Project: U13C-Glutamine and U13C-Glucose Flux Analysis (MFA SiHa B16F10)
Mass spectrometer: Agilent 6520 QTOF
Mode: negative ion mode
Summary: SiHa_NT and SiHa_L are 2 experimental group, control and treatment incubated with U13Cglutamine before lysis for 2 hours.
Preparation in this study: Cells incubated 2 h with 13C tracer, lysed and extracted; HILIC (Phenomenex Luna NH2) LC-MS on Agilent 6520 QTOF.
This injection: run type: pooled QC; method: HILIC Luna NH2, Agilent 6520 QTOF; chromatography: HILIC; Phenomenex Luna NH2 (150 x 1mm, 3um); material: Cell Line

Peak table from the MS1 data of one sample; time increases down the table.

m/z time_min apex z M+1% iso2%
405.302 2.39 2.8e3 - - -
206.163 2.41 1.8e3 - - -
178.086 2.41 1.7e3 - - -
259.113 2.41 1.6e3 - - -
479.184 2.41 1.5e3 - - -
793.310 2.41 1.4e3 - - -
148.999 2.41 1.2e3 - - -
477.362 2.43 2.7e3 - - -
329.286 2.43 2.3e3 - - -
337.329 2.43 2.1e3 - - -
794.305 2.43 1.3e3 1 46 -
418.328 2.43 1.2e3 - - -
417.333 2.44 2.1e3 - - -
461.355 2.44 1.7e3 - - -
150.935 2.44 1.6e3 - - -
281.249 2.46 2.5e3 - - -
475.349 2.46 2.1e3 - - -
401.325 2.46 2.0e3 - - -
643.569 2.46 1.8e3 - - -
253.086 2.46 1.5e3 - - -
478.367 2.46 1.4e3 - - -
653.528 2.46 1.3e3 - - -
715.594 2.46 1.2e3 1 67 -
701.587 2.48 4.0e3 1 57 27
677.548 2.48 3.2e3 1 57 64
253.216 2.48 1.4e3 - - -
348.273 2.48 1.4e3 - - -
625.502 2.48 1.3e3 - - -
794.315 2.48 1.2e3 1 53 -
551.343 2.49 4.2e3 - - -
533.386 2.49 2.1e3 - - -
617.479 2.49 1.7e3 1 61 -
473.381 2.49 1.6e3 - - -
297.050 2.49 1.6e3 - - -
466.176 2.49 1.5e3 - - -
479.176 2.51 2.2e3 - - -
297.046 2.51 2.2e3 - - -
611.357 2.51 1.7e3 1 64 -
480.185 2.51 1.3e3 - - -
91.023 2.51 1.3e3 - - -
403.302 2.51 1.2e3 - - -
441.133 2.53 3.7e3 1 39 49
465.164 2.53 3.7e3 1 40 -
292.892 2.53 2.9e3 - - -
149.002 2.53 2.0e3 - - -
224.027 2.53 1.5e3 - - -
199.097 2.53 1.3e3 - - -
212.079 2.54 2.5e3 - - -
553.338 2.54 2.0e3 - - -
290.060 2.54 1.5e3 - - -
367.235 2.54 1.5e3 1 36 -
245.074 2.54 1.4e3 - - -
477.371 2.56 3.6e3 - - -
235.181 2.56 3.4e3 - - -
329.218 2.56 1.7e3 - - -
393.287 2.56 1.3e3 - - -
626.348 2.58 1.5e3 - - -
265.158 2.59 2.7e3 - - -
540.344 2.61 3.7e3 - - -
602.344 2.61 2.7e3 1 37 -
590.318 2.61 1.7e3 - - -
530.305 2.61 1.5e3 - - -
592.361 2.61 1.4e3 - - -
120.041 2.61 1.2e3 - - -
506.325 2.63 2.5e3 - - -
538.348 2.63 2.3e3 - - -
628.359 2.63 1.7e3 1 59 -
494.339 2.63 1.6e3 - - -
806.988 2.63 1.5e3 - - -
982.999 2.63 1.4e3 - - -
542.335 2.63 1.2e3 - - -
597.389 2.64 2.4e3 - - -
594.380 2.64 2.1e3 - - -
526.320 2.64 1.9e3 1 48 -
296.083 2.64 1.9e3 - - -
604.351 2.64 1.9e3 1 50 -
578.349 2.64 1.9e3 - - -
608.394 2.64 1.7e3 1 39 -
564.353 2.64 1.5e3 - - -
618.345 2.64 1.3e3 - - -
569.361 2.66 4.3e3 - - -
409.238 2.66 4.1e3 - - -
541.339 2.66 2.2e3 - - -
492.342 2.66 1.9e3 - - -
595.377 2.66 1.8e3 - - -
570.356 2.66 1.7e3 - - -
325.032 2.66 1.2e3 - - -
508.340 2.68 3.7e3 1 41 -
437.267 2.68 3.1e3 - - -
526.316 2.68 2.1e3 1 45 -
994.936 2.68 1.8e3 - - -
596.388 2.68 1.7e3 - - -
610.401 2.68 1.5e3 - - -
598.379 2.68 1.3e3 - - -
483.127 2.68 1.2e3 - - -
356.102 2.69 3.0e3 1 22 -
490.153 2.69 1.7e3 - - -
305.008 2.69 1.5e3 - - -
944.940 2.69 1.4e3 - - -
310.902 2.69 1.3e3 - - -
